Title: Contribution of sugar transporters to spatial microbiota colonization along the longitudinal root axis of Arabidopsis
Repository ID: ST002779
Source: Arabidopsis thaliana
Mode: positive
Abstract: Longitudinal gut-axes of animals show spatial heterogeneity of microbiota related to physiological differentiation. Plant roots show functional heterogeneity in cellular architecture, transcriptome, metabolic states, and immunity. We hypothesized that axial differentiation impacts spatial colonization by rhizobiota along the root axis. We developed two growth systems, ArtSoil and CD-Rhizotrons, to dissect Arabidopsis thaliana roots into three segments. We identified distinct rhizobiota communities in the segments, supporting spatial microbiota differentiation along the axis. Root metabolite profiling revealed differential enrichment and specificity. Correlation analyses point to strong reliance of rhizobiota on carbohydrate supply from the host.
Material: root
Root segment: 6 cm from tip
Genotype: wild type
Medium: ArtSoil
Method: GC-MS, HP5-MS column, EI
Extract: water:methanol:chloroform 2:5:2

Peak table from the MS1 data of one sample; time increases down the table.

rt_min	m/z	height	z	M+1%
21.84	115.051	2.8e3	-	-
21.84	317.132	2.7e3	-	-
21.85	131.039	9.8e3	-	-
21.85	234.099	7.9e3	-	-
21.85	203.082	4.6e3	-	-
21.85	257.094	3.4e3	1	29
21.85	407.266	4.6e3	1	30
21.86	227.172	6.0e3	1	25
21.86	255.011	2.7e3	-	-
21.88	218.101	9.0e3	-	-
21.88	133.041	4.4e3	-	-
21.88	219.093	3.7e3	-	-
21.88	433.195	9.2e3	1	40
21.88	230.108	7.1e3	-	-
21.88	318.140	4.5e3	-	-
21.88	265.102	3.8e3	-	-
21.88	523.242	3.2e3	1	49
21.88	306.134	3.1e3	-	-
21.88	143.049	2.8e3	-	-
21.88	343.143	2.8e3	-	-
21.89	193.081	2.8e3	-	-
21.92	343.023	3.0e3	-	-
21.94	192.992	3.3e3	-	-
21.97	118.997	2.7e3	-	-
21.99	327.016	7.6e3	1	32
22.00	218.086	2.7e3	-	-
22.01	192.988	3.6e3	-	-
22.04	295.094	1.7e4	1	31
22.04	415.026	1.1e4	-	-
22.04	326.961	1.0e4	-	-
22.04	400.976	9.2e3	1	34
22.04	416.025	5.0e3	-	-
22.04	279.063	4.4e3	-	-
22.04	370.111	4.2e3	-	-
22.04	225.037	3.6e3	-	-
22.04	284.041	3.2e3	-	-
22.04	417.030	3.1e3	-	-
22.04	266.996	1.3e4	1	28
22.04	342.009	1.1e4	-	-
22.04	369.110	9.7e3	-	-
